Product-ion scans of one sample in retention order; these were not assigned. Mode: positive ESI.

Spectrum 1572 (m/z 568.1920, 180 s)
strong (>30%): 300.7166 237.0775 59.9024 390.0638

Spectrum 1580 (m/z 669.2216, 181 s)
strong (>30%): 59.0613 264.9259
medium (5-30%): 314.2000 221.7940 84.1031

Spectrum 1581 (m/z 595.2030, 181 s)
strong (>30%): 59.0613 234.7811 501.2617 256.2167 257.0126 143.9780 62.8850 117.0465 229.9535 60.0440

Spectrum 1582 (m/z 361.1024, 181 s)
strong (>30%): 277.0083 258.9977
medium (5-30%): 295.9800 239.5555 115.2966 69.7060 52.8668 74.4519 50.6689

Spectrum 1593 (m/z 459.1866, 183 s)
strong (>30%): 453.8000 444.4038 308.8615 111.8545

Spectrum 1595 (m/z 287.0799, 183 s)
strong (>30%): 263.0291 50.4945 76.6065 82.2576 201.7432 61.5660 69.2348 70.6472 53.9283 84.9506

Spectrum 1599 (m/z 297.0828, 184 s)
strong (>30%): 283.0305 281.0504
medium (5-30%): 256.2638 91.0579 225.0430 266.9992 73.0477

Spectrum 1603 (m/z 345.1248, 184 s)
strong (>30%): 261.0303
medium (5-30%): 198.0410
weak (<5%): 266.7242 274.8491 98.9001 98.8759

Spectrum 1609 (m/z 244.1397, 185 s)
strong (>30%): 119.0192 161.0659 179.0764 137.0296 142.0350 160.0455
medium (5-30%): 101.0087 161.0410 184.0818 179.0515
weak (<5%): 124.0244 202.0927

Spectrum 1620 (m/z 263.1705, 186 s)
strong (>30%): 161.0659 119.0192 179.0763 137.0296
medium (5-30%): 161.0402 179.0528 101.0088
weak (<5%): 143.0556 203.1128

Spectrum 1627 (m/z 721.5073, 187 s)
strong (>30%): 59.0612 170.8076 226.8302 133.9728
medium (5-30%): 102.9006

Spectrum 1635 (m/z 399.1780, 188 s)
strong (>30%): 399.1757 392.7815
medium (5-30%): 115.1288 50.0103 53.9862

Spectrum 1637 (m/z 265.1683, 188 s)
strong (>30%): 121.0167 181.0739 163.0630 139.0270
medium (5-30%): 163.0379 224.0646 149.0229 226.0453 217.0069 205.1088 120.0206 175.8981 58.9450

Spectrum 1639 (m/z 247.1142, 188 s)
strong (>30%): 205.9876 140.0043 124.0871 121.9937 182.0512 163.0204 205.0042 104.9929 145.0097
medium (5-30%): 182.0258 182.0775 181.0726 214.1405 164.0402 88.9494 114.0780

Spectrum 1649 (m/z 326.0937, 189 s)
strong (>30%): 261.0307
medium (5-30%): 299.7428 96.9943 112.0641

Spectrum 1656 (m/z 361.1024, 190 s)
strong (>30%): 277.0074
medium (5-30%): 258.9985 295.9785 308.3101 124.0891

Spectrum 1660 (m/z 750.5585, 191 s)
strong (>30%): 88.1127
medium (5-30%): 244.2065 399.8000 59.9096

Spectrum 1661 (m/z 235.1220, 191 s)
strong (>30%): 219.9139 90.4102 110.8792 53.3641

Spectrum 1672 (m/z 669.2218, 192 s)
strong (>30%): 59.0613 112.0574 160.0311 62.0414

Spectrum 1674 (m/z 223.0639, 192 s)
strong (>30%): 223.0632
medium (5-30%): 176.1624 145.8961 192.0592 62.9701

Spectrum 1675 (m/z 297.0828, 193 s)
strong (>30%): 283.0301 256.2632
medium (5-30%): 281.0513 91.0580 266.9995 225.0439

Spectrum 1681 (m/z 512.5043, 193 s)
strong (>30%): 256.2642 512.5021 283.2624 484.5150 484.4421 417.9863 65.9263

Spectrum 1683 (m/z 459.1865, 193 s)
strong (>30%): 399.1611 85.9483 74.9097 80.9552 56.9898 73.9995 55.9706

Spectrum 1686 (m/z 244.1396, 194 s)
strong (>30%): 119.0192 161.0658 179.0763 142.0350 137.0296 160.0455
medium (5-30%): 161.0392 101.0085 184.0816
weak (<5%): 179.0512

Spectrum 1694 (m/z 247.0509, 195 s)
strong (>30%): 205.9878 140.0041 124.0875 182.0516 182.0255 121.9937 104.9930 205.0042 164.0155 163.0200 164.0407
medium (5-30%): 121.0169 145.0103 205.0677 122.8543 89.1178 128.1341 222.0512 125.9036 58.9851

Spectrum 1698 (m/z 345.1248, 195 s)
strong (>30%): 261.0302
medium (5-30%): 338.8935 303.0562 64.0249 129.9537
weak (<5%): 68.8822

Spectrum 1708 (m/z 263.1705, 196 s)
strong (>30%): 119.0192 161.0658 179.0763 137.0295 161.0401
medium (5-30%): 179.0523 101.0087
weak (<5%): 203.1131 160.0449

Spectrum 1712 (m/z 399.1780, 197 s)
strong (>30%): 399.1765
medium (5-30%): 321.9451 81.0874 200.9405 123.1610

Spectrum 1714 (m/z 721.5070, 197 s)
strong (>30%): 59.0613 92.1558 168.5593 186.0881 63.6007 73.5429 87.2376 81.2996 59.4642 162.5293 161.2556 52.1944 53.9323 52.3046 70.7570 54.6143

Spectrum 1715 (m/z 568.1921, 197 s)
strong (>30%): 537.8853 455.9349 249.9694 266.1172 52.9564

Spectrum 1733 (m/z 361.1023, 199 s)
strong (>30%): 277.0086 258.9966 295.9786
medium (5-30%): 277.0377 112.1038 59.9082

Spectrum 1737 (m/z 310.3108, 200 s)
strong (>30%): 310.3141 92.3432 57.7383 116.0589 128.2002 70.1464 80.0800 50.6782

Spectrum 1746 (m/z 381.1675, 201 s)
strong (>30%): 381.1640 356.9347 222.0539 71.9912

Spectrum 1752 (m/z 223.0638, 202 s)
strong (>30%): 223.0635
medium (5-30%): 207.0332 83.4925 55.7378

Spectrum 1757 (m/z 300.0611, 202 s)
strong (>30%): 300.0623 159.0857 105.0994 104.9512

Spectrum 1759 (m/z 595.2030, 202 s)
strong (>30%): 59.0613 552.9876 484.3130 123.8419 65.9389 53.0480

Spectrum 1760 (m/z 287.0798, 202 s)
strong (>30%): 227.0216 229.0013 68.1324 118.5512 140.2376 109.2006

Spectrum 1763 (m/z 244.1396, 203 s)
strong (>30%): 119.0192 161.0659 179.0762 142.0351 137.0296 160.0455
medium (5-30%): 101.0089 161.0398 184.0820
weak (<5%): 179.0527

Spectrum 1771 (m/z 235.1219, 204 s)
strong (>30%): 149.2812 129.3787 104.1880 118.1230 76.6291 207.4030 70.4915 50.0050 56.5268 78.3268 61.0778

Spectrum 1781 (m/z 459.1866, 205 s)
strong (>30%): 116.7199 332.3736 91.3468 342.6082 115.7117 176.5405 409.6277 102.5421 84.8282 88.4421

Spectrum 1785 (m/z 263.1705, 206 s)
strong (>30%): 161.0659 119.0192 179.0762 137.0296 161.0400
medium (5-30%): 179.0518 101.0089
weak (<5%): 203.1134 160.0452 221.1241 143.0560

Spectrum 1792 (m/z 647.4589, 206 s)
strong (>30%): 647.4552 275.7890 147.0879 90.0380

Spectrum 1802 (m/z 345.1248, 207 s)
strong (>30%): 261.0298
medium (5-30%): 78.2329 121.4129 242.2062 70.2987 112.2344 67.1117 74.9671 79.7636 52.1026

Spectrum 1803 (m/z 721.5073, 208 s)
strong (>30%): 59.0613 235.8734 53.9372 53.0446

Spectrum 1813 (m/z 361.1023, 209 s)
strong (>30%): 277.0084 295.9796 258.9970 277.9714 133.9039

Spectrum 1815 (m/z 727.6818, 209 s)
strong (>30%): 171.0137 633.2576 665.0137 257.7823 205.9604 175.0710

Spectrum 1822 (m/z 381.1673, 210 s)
strong (>30%): 381.1660 200.1785 203.7903 122.0163 98.0851 162.0233 81.0005

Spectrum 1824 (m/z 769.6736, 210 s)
strong (>30%): 104.8853 762.7313 196.7786 124.9504 264.2331 395.0290 380.3827

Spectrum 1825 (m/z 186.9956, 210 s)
strong (>30%): 104.9927
medium (5-30%): 61.0103 124.0499

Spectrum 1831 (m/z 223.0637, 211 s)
strong (>30%): 223.0631
medium (5-30%): 207.0333 124.2421 85.8311 120.5388 110.6768 148.4591 58.5497 54.2103

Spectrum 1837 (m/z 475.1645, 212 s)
strong (>30%): 343.1253 164.4186 141.1604 75.2379 135.5065 50.3815 57.2059

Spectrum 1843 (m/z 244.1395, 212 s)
strong (>30%): 119.0191 161.0658 179.0764 137.0295 142.0350
medium (5-30%): 160.0456 101.0089 179.0513 161.0411
weak (<5%): 124.0248 203.1124 184.0824 202.0919

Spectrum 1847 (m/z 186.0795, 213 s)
strong (>30%): 121.0168 139.0267 144.0319
medium (5-30%): 168.1378 94.9317 79.8866 163.0634 73.0666

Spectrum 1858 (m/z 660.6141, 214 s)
strong (>30%): 171.0138 442.6133 114.8097 65.6157 115.7253 97.2079 87.9462 137.5080 57.1994

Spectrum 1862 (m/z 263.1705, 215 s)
strong (>30%): 119.0192 161.0659 179.0762 137.0296 161.0399
medium (5-30%): 179.0509 101.0092 203.1125 160.0460
weak (<5%): 101.9504 96.9381 221.0473 155.8011

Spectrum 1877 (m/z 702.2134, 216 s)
strong (>30%): 359.0287 592.8998 355.0680 285.0089 299.0626 473.4966 125.9614 295.3504 77.9938 62.9750 145.0207

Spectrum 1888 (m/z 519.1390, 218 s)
strong (>30%): 299.0616 167.0555 91.0578 440.8017 356.9867 105.9991 173.8869 180.1848 104.8546 54.0186

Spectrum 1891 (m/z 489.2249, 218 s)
strong (>30%): 359.0262 465.3151 274.2780 489.2307 348.0121 51.9294 171.1637 89.9366

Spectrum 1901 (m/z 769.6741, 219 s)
strong (>30%): 769.6667 642.8794 111.9949 156.8311 459.9379 442.7145 282.9762 62.0307

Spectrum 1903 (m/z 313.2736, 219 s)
strong (>30%): 99.0776 72.0331 279.0060 67.8842 53.0318

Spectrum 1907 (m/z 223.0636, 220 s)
strong (>30%): 223.0638
medium (5-30%): 99.3528 104.8343 91.0584 152.8571 50.0937 64.7616 74.8384 55.7952 51.2657

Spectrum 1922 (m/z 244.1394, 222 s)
strong (>30%): 119.0192 161.0659 179.0765 142.0351 137.0295 160.0459
medium (5-30%): 161.0411 179.0516 101.0090 101.9503 209.9099 164.0910

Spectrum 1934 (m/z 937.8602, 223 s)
strong (>30%): 226.2074 911.2897 160.9785 916.4310

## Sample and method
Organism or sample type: Homo sapiens
Instrument: Thermo Scientific Q Exactive Orbitrap
Sample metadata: time: run-in end (before transplantation); material: cerebrospinal fluid; clinical group: secondary progressive multiple sclerosis; method: lipidomics positive mode; treatment: intracerebroventricular transplantation of allogeneic neural stem cells; time group: REND
Dataset: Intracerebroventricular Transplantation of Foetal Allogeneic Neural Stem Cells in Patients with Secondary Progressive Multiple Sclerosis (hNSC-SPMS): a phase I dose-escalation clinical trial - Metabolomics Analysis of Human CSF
